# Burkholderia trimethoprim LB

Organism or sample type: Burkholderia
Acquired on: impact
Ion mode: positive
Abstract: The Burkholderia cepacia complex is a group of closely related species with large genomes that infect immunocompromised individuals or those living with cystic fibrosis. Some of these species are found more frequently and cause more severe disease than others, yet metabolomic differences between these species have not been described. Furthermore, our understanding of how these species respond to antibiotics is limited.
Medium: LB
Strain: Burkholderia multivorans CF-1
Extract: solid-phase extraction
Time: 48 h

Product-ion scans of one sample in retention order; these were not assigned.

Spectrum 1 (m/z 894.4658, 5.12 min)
466.240   2
579.325   1
678.397   1
872.449   4
872.951   4
873.454   2
873.954   1
885.455   1
885.954   1
886.455   1
894.462   100

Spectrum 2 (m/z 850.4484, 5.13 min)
132.081   15
183.149   7
201.139   49
202.142   6
213.124   6
229.134   38
230.114   34
245.128   5
257.129   84
258.131   13
264.135   7
349.223   13
377.218   6
411.202   24
412.207   6
593.346   8
621.337   6
850.444   100

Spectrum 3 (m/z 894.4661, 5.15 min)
466.240   2
467.244   1
579.325   1
678.394   1
872.450   4
872.952   4
873.453   2
873.954   1
885.456   1
885.957   1
886.456   1
894.462   100

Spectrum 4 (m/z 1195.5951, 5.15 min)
213.122   3
894.460   97
894.962   100
895.463   53
895.963   19
896.466   6
1195.589   75

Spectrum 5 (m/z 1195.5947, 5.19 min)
894.462   100
894.963   100
895.466   55
895.967   20
896.469   7
1195.592   75

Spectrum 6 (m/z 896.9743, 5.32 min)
872.448   3
872.950   4
894.461   77
894.962   100
895.463   54

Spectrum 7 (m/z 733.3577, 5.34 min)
70.065   9
116.071   8
120.080   5
137.070   4
166.086   7
181.096   6
183.147   4
209.092   6
213.123   8
217.133   13
245.128   6
263.140   10
314.186   11
342.181   100
343.185   19
360.194   6
733.353   51

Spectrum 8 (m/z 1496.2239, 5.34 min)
894.460   98
894.962   100
895.463   51
895.965   19
896.466   5
1195.086   25
1195.589   36
1196.089   25
1196.593   15
1197.093   7
1496.216   49

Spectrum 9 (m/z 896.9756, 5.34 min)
872.449   3
872.950   4
894.461   77
894.963   100
895.464   54

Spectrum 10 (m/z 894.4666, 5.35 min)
466.240   2
579.324   1
678.393   1
872.450   5
872.952   4
873.453   2
873.956   1
885.457   1
885.957   1
886.457   1
894.463   100

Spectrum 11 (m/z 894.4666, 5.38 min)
466.240   2
579.325   1
678.393   1
872.451   5
872.953   4
873.455   3
873.955   1
885.459   1
885.957   1
886.456   1
894.464   100

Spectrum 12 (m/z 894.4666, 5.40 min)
466.241   1
579.324   1
678.393   1
872.451   5
872.953   5
873.454   3
873.956   1
885.459   1
885.956   2
886.457   1
894.465   100

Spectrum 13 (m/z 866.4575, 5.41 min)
213.123   9
844.448   3
866.454   100

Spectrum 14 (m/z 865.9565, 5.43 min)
213.124   8
865.951   100

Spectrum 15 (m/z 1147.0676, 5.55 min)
894.463   100
894.964   99
895.465   52
895.967   17
896.470   5
1147.067   21

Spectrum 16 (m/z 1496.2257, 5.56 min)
894.462   97
894.963   100
895.465   53
895.967   22
896.469   5
1195.092   28
1195.592   45
1196.093   30
1196.594   14
1197.097   7
1496.222   59

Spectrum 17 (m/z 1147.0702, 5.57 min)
894.462   100
894.963   100
895.464   50
895.966   19
896.468   5
1147.065   21

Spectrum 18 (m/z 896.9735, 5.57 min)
872.450   4
872.952   4
894.463   78
894.965   100
895.466   54

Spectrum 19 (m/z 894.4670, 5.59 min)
466.240   1
579.324   1
678.393   1
872.450   5
872.952   5
873.454   3
873.954   1
885.458   1
885.955   2
886.456   1
894.463   100

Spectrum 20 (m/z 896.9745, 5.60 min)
872.449   4
872.951   4
894.462   79
894.964   100
895.465   54

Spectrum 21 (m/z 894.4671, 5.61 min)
466.240   2
579.325   1
678.394   1
872.452   5
872.953   4
873.454   3
873.955   1
885.459   1
885.958   2
886.457   1
886.956   1
894.464   100

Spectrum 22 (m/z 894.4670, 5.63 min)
466.240   2
579.324   1
678.392   1
872.451   5
872.952   4
873.454   3
873.954   1
885.458   1
885.955   1
886.454   1
886.957   1
894.463   100

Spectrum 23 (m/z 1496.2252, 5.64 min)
894.460   92
894.962   100
895.463   54
895.964   18
896.467   6
1195.088   27
1195.589   36
1196.091   26
1196.593   16
1197.096   5
1496.217   52

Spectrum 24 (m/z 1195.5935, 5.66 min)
894.461   99
894.963   100
895.464   55
895.966   21
896.467   6
1195.589   64

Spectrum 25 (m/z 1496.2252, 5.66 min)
894.461   97
894.962   100
895.464   53
895.965   20
896.467   5
1195.088   25
1195.592   36
1196.091   26
1196.594   11
1197.093   5
1496.217   55

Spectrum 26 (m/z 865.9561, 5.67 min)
213.124   4
843.943   5
865.950   100

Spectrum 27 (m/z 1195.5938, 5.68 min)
894.462   100
894.964   100
895.465   54
895.967   19
896.468   6
1195.592   70

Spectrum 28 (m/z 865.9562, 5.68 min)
844.442   4
865.952   100

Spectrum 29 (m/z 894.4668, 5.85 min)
217.134   1
245.130   1
340.131   1
360.193   1
459.208   1
466.240   1
487.201   1
579.324   1
602.264   3
603.266   1
872.448   3
872.950   2
873.450   2
885.452   1
894.461   100

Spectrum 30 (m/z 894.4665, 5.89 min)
360.192   1
466.242   2
602.264   1
872.449   3
872.951   2
873.450   2
885.952   1
894.461   100

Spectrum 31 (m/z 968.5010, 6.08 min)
945.981   2
946.484   2
946.984   1
959.488   1
968.496   100

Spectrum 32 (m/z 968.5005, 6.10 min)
613.307   1
945.981   2
946.481   2
946.986   1
958.987   1
959.488   1
959.991   1
968.497   100

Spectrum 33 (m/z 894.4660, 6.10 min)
466.242   1
872.446   2
872.952   3
873.455   2
894.461   100

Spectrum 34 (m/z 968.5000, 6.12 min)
613.309   1
945.981   2
946.483   2
946.987   1
959.490   1
968.497   100

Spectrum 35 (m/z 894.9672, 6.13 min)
466.243   2
872.450   3
872.955   3
873.454   2
894.963   100

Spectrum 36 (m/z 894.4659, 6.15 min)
872.448   3
872.947   3
894.461   100

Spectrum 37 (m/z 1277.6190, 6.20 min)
967.994   88
968.495   100
968.998   51
969.498   23
969.998   6
1277.613   67

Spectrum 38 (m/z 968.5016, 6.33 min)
613.310   1
945.983   2
946.485   2
946.987   1
947.488   1
959.489   1
959.991   1
968.498   100

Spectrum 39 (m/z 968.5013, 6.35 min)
613.308   1
945.982   2
946.485   2
946.984   1
947.486   1
959.491   1
968.496   100

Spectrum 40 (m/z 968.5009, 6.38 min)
613.308   1
945.981   2
946.483   2
946.985   1
959.488   1
968.496   100

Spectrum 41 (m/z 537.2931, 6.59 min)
70.066   4
116.071   4
122.060   5
134.081   10
150.055   3
152.092   8
167.143   6
176.033   4
219.173   3
235.083   4
277.114   5
283.129   7
326.136   7
344.187   3
352.116   7
357.141   4
369.141   6
537.291   100

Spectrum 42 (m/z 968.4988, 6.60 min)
945.981   2
968.497   100

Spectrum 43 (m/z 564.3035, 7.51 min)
116.071   4
262.102   5
303.207   19
345.218   6
371.195   15
372.201   4
548.192   7
564.302   100

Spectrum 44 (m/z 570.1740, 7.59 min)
116.071   5
570.173   100

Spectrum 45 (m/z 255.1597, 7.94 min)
158.061   81
159.068   94
172.075   42
175.062   38
184.076   100
198.091   94

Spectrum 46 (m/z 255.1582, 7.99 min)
130.065   23
144.044   31
146.060   14
158.060   100
159.068   98
160.076   21
162.055   31
172.075   42
175.062   38
183.068   23
184.076   99
198.091   70
212.107   30

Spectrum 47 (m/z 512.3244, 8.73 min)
235.119   13
256.169   100
257.173   17
512.323   10

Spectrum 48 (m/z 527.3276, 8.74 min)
256.169   100
257.173   16
272.164   58
273.168   10

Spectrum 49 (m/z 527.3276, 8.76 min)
256.169   100
257.173   17
272.165   60
273.168   9

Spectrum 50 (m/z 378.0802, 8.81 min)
261.060   8
267.080   8
268.086   5
272.052   100
273.056   15
274.047   4
288.047   4
300.047   20
301.052   5
317.050   32
318.052   5
360.068   20
361.194   5
378.079   61

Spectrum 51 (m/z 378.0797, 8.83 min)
249.068   4
249.105   4
261.060   10
267.080   11
268.089   5
272.052   100
273.055   21
274.052   5
288.047   4
293.095   3
300.047   25
301.052   5
317.051   31
318.054   7
360.068   21
361.071   3
361.193   5
378.079   66

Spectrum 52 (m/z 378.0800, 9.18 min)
209.129   8
218.129   3
261.061   10
272.053   100
273.056   19
274.051   4
275.176   5
292.202   8
293.189   5
300.048   24
301.052   5
302.186   6
317.051   34
318.054   6
360.069   20
361.072   5
376.259   40
378.079   62

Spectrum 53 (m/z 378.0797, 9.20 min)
209.128   6
261.061   10
272.053   100
273.056   17
275.176   3
289.056   3
292.201   6
300.048   24
301.052   6
302.185   4
317.051   29
318.054   7
360.069   25
361.072   5
376.259   36
378.079   85

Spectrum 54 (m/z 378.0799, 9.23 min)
209.129   6
261.060   9
272.052   100
273.055   17
275.173   4
292.202   5
293.188   4
300.047   23
301.050   4
302.187   4
317.051   36
318.054   7
360.069   27
361.071   5
376.259   34
378.079   85

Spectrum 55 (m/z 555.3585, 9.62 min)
270.185   100
271.188   17
286.179   73
287.183   12

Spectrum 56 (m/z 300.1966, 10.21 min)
84.081   4
172.076   6
173.083   9
184.076   16
198.091   11
212.107   16
300.196   100

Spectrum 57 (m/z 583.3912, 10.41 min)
284.200   100
285.204   19
300.195   59
301.199   11

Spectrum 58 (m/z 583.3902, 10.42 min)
284.200   100
285.204   20
300.195   58
301.198   12

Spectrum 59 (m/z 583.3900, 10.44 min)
284.201   100
285.204   21
300.195   61
301.199   12

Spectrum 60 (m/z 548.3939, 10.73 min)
213.123   5
263.161   24
308.219   100
309.222   17

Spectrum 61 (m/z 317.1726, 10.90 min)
103.054   5
120.081   100
131.049   3
166.086   85
317.172   18

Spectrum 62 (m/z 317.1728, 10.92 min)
103.054   5
120.081   100
166.087   62
317.172   46

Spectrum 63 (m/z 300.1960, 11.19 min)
130.066   7
144.080   10
158.060   4
159.068   23
160.074   8
172.075   24
173.083   36
174.090   6
176.071   7
184.076   11
186.091   9
198.091   19
199.096   6
200.107   6
212.107   5
226.122   5
298.216   33
300.195   100

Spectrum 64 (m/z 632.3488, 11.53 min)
167.034   11
167.143   8
185.045   3
307.190   47
308.194   11
327.193   7
329.172   100
330.175   10
335.169   7
347.183   9
479.254   22
479.756   13
480.257   5

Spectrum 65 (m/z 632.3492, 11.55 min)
167.034   11
167.143   8
307.190   48
308.193   11
327.193   9
329.172   100
330.175   11
335.169   5
347.183   10
479.254   22
479.756   13
480.257   4

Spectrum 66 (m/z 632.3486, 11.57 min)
167.034   11
167.143   6
307.190   45
308.194   10
327.193   11
329.172   100
330.176   11
335.169   5
347.183   9
479.254   19
479.756   12
480.256   4

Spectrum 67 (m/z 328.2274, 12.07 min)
118.066   4
130.064   3
144.080   6
158.060   3
172.075   11
173.083   13
174.090   4
176.069   5
184.076   6
186.092   4
198.091   10
212.107   4
328.226   100

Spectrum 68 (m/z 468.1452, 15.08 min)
103.055   4
105.070   100
106.073   7
167.992   4
468.143   29

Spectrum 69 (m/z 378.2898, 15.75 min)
112.028   21
131.002   31
267.267   29
341.306   50
378.287   100

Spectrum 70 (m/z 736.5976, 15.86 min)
378.288   20
378.790   8
381.297   100
382.301   20
557.440   14
557.943   9
558.444   3

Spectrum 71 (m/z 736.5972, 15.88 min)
378.289   17
378.790   9
381.297   100
382.301   20
557.440   12
557.943   9
558.443   3

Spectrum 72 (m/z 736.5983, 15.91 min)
378.290   14
378.792   6
381.298   100
382.301   19
557.444   8
557.946   7

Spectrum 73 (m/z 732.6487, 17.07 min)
395.313   100
396.316   23
591.534   11
592.535   5

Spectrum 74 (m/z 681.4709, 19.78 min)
91.054   4
119.085   100
120.088   10
681.471   13
